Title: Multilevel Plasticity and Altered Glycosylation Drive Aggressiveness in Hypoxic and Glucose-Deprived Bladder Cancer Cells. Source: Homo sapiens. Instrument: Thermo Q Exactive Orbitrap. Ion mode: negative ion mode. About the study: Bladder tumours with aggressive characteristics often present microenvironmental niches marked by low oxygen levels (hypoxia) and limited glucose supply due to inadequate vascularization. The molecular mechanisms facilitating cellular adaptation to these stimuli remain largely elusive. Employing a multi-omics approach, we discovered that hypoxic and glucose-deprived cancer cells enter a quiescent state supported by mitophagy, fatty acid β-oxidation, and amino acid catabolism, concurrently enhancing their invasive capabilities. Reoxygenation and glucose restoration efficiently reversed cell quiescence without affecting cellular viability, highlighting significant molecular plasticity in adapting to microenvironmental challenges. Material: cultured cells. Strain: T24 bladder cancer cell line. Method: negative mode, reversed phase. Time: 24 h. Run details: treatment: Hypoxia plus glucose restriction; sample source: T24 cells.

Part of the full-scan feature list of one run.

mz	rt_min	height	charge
96.9592	0.94	7.2e8	-
98.9547	0.94	3.2e7	-
89.0233	0.94	5.6e6	-
278.8807	0.94	4.3e6	-
218.8857	0.94	4.1e6	-
160.8414	0.94	2.6e6	-
208.9737	0.94	1.2e6	-
294.8531	0.96	1.9e6	-
338.8358	0.96	1.4e6	-
390.7793	0.96	6.8e5	-
96.9847	0.98	5.1e6	-
96.9344	0.98	4.1e6	-
248.8473	0.98	3.3e6	-
368.7971	0.98	2.3e6	-
270.8295	0.98	2.1e6	-
352.8245	0.98	1.6e6	-
488.7456	0.98	1.1e6	-
87.0077	0.98	9.7e5	-
300.8627	0.98	9.5e5	-
262.9030	0.98	8.9e5	1
96.9323	0.98	7.4e5	-
132.8671	0.98	6.8e5	-
316.8629	0.98	6.8e5	-
195.8880	0.98	6.8e5	-
124.9906	1.00	7.6e6	-
112.9846	1.00	2.4e6	-
97.9582	1.04	3.7e6	-
155.0264	1.09	2.3e6	1
221.8252	1.13	1.6e6	-
223.8222	1.13	1.0e6	-
257.8024	1.13	9.7e5	-
259.7994	1.13	8.8e5	-
201.8020	1.15	5.9e6	1
247.8395	1.15	3.4e6	1
367.7893	1.15	1.3e6	-
345.8074	1.15	1.2e6	-
283.8166	1.15	8.3e5	-
305.7987	1.15	7.2e5	-
197.8079	1.17	5.8e7	1
195.8110	1.17	4.8e7	1
96.9624	1.17	1.3e6	-
162.8386	1.19	8.9e6	-
193.8156	1.19	2.9e6	-
188.8530	1.19	7.3e5	-
241.8831	1.24	1.4e6	-
124.9906	1.28	1.6e7	1
96.9679	1.28	3.3e6	-
157.8625	1.28	1.5e6	-
125.8724	1.28	9.7e5	-
159.8597	1.28	9.1e5	-
160.8417	1.30	2.0e7	1
164.8357	1.30	5.9e6	1
213.8888	1.30	5.7e6	-
255.8229	1.30	4.4e6	-
257.8200	1.30	4.3e6	-
215.8865	1.30	3.0e6	-
128.0345	1.30	2.5e6	-
320.0634	1.30	2.4e6	1
208.9738	1.30	1.8e6	-
259.8170	1.30	1.4e6	-
158.8463	1.30	1.2e6	-
178.9202	1.30	1.2e6	-
418.0312	1.30	1.2e6	-
239.9037	1.30	1.1e6	-
302.0528	1.30	1.0e6	-
210.9500	1.30	1.0e6	-
180.0664	1.30	7.9e5	-
90.0267	1.30	7.1e5	-
161.8494	1.36	8.4e5	-
177.8446	1.36	7.8e5	-
179.8416	1.36	7.6e5	-
205.8399	1.38	7.3e6	-
207.8369	1.38	7.0e6	-
209.8340	1.38	2.1e6	-
184.9341	1.38	1.1e6	-
163.8465	1.38	7.7e5	-
215.8688	1.41	1.5e6	-
189.8702	1.41	8.3e5	-
187.8731	1.43	1.2e6	-
224.8271	1.43	9.6e5	-
217.8659	1.43	9.2e5	-
222.8299	1.45	9.4e5	-
117.0185	1.47	2.6e6	1
130.0866	1.47	2.1e6	1
267.0745	1.47	1.0e6	-
96.9592	1.49	3.8e7	-
152.8945	1.51	6.8e5	-
197.9023	1.56	1.0e6	-
225.0021	1.64	3.5e6	-
252.9974	1.64	1.5e6	-
226.9184	1.67	1.7e6	-
180.9123	1.67	1.1e6	-
174.9559	1.69	5.2e6	-
196.8849	1.69	4.0e6	-
187.8729	1.71	8.4e5	-
164.0714	1.73	6.6e6	1
150.9824	1.73	4.1e6	-
310.0033	1.73	6.8e5	-
334.0794	1.75	1.5e6	1
218.1037	1.82	2.8e6	1
